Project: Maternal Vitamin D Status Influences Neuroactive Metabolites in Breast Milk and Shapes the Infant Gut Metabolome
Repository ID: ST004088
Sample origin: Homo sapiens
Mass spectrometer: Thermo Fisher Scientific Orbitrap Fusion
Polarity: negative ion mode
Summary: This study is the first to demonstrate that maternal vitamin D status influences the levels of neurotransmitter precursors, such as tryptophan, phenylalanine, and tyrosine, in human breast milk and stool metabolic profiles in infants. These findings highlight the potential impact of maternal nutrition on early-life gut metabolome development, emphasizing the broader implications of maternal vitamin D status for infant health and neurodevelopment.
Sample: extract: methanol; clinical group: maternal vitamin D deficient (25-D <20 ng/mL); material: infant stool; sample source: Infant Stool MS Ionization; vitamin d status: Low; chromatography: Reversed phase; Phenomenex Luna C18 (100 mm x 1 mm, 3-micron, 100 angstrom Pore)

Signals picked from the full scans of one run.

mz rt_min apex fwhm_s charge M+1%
102.9886 1.60 3.1e4 12 - -
131.9844 1.60 2.6e4 12 - -
470.9031 1.60 1.9e4 4 1 32
259.0787 1.60 1.7e4 6 - -
454.9266 1.60 1.7e4 4 - -
457.8737 1.61 1.9e4 4 1 24
473.8484 1.61 1.8e4 4 1 34
114.9886 1.61 1.7e4 13 - -
340.9459 1.62 5.7e4 5 1 27
343.8931 1.62 3.6e4 5 1 10
486.8782 1.62 1.9e4 4 1 41
554.8634 1.62 1.7e4 4 1 29
359.8671 1.63 3.3e4 7 - -
356.9235 1.63 2.9e4 5 - -
372.8970 1.63 2.7e4 5 1 21
408.9334 1.63 2.0e4 6 1 25
424.9077 1.64 5.6e4 6 1 26
440.8822 1.64 4.9e4 7 1 29
456.8585 1.64 2.9e4 7 - -
306.9089 1.64 1.8e4 4 - -
129.0557 1.64 7.2e4 11 - -
117.9286 1.66 5.8e4 4 - -
492.8954 1.66 1.9e4 6 - -
576.8565 1.66 1.6e4 6 1 34
258.9171 1.66 3.5e4 10 - -
162.9824 1.66 2.6e4 9 - -
524.8450 1.66 2.1e4 6 1 29
242.9434 1.67 6.8e4 9 - -
508.8697 1.67 2.8e4 6 - -
378.9145 1.68 1.1e5 9 - -
228.9635 1.68 4.0e4 10 - -
342.8774 1.68 3.9e4 14 - -
362.9407 1.68 3.0e4 9 - -
592.8311 1.68 1.9e4 6 1 30
294.9532 1.69 7.6e4 11 1 10
412.8605 1.69 3.2e4 8 - -
371.9006 1.69 2.6e4 15 - -
530.8639 1.69 1.8e4 8 - -
446.9022 1.69 1.6e4 9 - -
478.8506 1.69 5.1e4 9 1 17
462.8763 1.69 3.9e4 9 1 19
494.8258 1.69 3.1e4 10 - -
646.7735 1.69 2.0e4 8 - -
326.9012 1.70 1.0e5 9 1 12
410.8632 1.70 9.1e4 9 - -
403.8486 1.70 6.4e4 14 - -
426.8389 1.70 3.9e4 13 - -
546.8381 1.70 3.3e4 9 1 20
282.9064 1.70 3.1e4 10 - -
630.7991 1.70 2.5e4 9 1 18
380.9121 1.70 2.3e4 9 - -
450.8291 1.70 2.1e4 10 - -
510.8006 1.70 1.6e4 9 - -
379.9158 1.70 1.6e4 8 - -
614.8249 1.70 1.5e4 8 - -
387.8746 1.71 6.9e4 15 1 8
471.8362 1.71 3.8e4 13 - -
584.8056 1.71 3.0e4 9 - -
380.8433 1.72 6.7e4 10 1 6
130.9576 1.72 3.1e4 14 - -
156.9755 1.72 2.4e4 13 - -
278.8927 1.72 1.8e4 9 - -
568.8316 1.72 1.8e4 9 - -
400.9090 1.72 1.7e4 9 - -
296.8821 1.73 1.1e5 9 1 5
432.8570 1.73 8.8e4 10 1 8
196.9470 1.73 8.1e4 11 - -
448.8310 1.73 7.8e4 9 1 9
516.8187 1.73 6.4e4 9 1 10
332.9216 1.73 6.1e4 10 - -
500.8447 1.73 4.8e4 9 - -
532.7927 1.73 4.4e4 9 1 11
562.8119 1.73 3.3e4 8 - -
600.7796 1.73 3.2e4 9 - -
173.1044 1.73 3.0e4 17 - -
455.8622 1.73 2.5e4 13 - -
484.8707 1.73 2.3e4 8 - -
172.9494 1.73 1.8e4 11 - -
578.7868 1.73 1.7e4 10 - -
539.8239 1.73 1.6e4 12 - -
464.8050 1.74 2.8e4 9 - -
303.9132 1.74 2.4e4 22 - -
344.8899 1.74 2.4e4 14 - -
487.8103 1.74 2.3e4 12 - -
200.8900 1.74 2.2e4 17 - -
616.7535 1.74 1.7e4 9 - -
238.0236 1.74 1.7e4 11 - -
416.8830 1.75 5.3e4 9 1 9
117.9286 1.75 5.3e4 4 1 8
316.9476 1.75 1.6e4 10 - -
248.9605 1.76 6.7e4 10 - -
180.9731 1.76 6.6e4 11 - -
212.9209 1.76 3.4e4 10 - -
222.0496 1.76 2.8e4 14 - -
534.7909 1.76 1.8e4 8 - -
154.0622 1.77 1.0e5 17 1 7
129.0556 1.77 6.7e4 5 - -
555.7972 1.78 1.7e4 12 - -
307.1509 1.78 1.6e4 22 - -
382.8415 1.79 1.8e4 9 - -
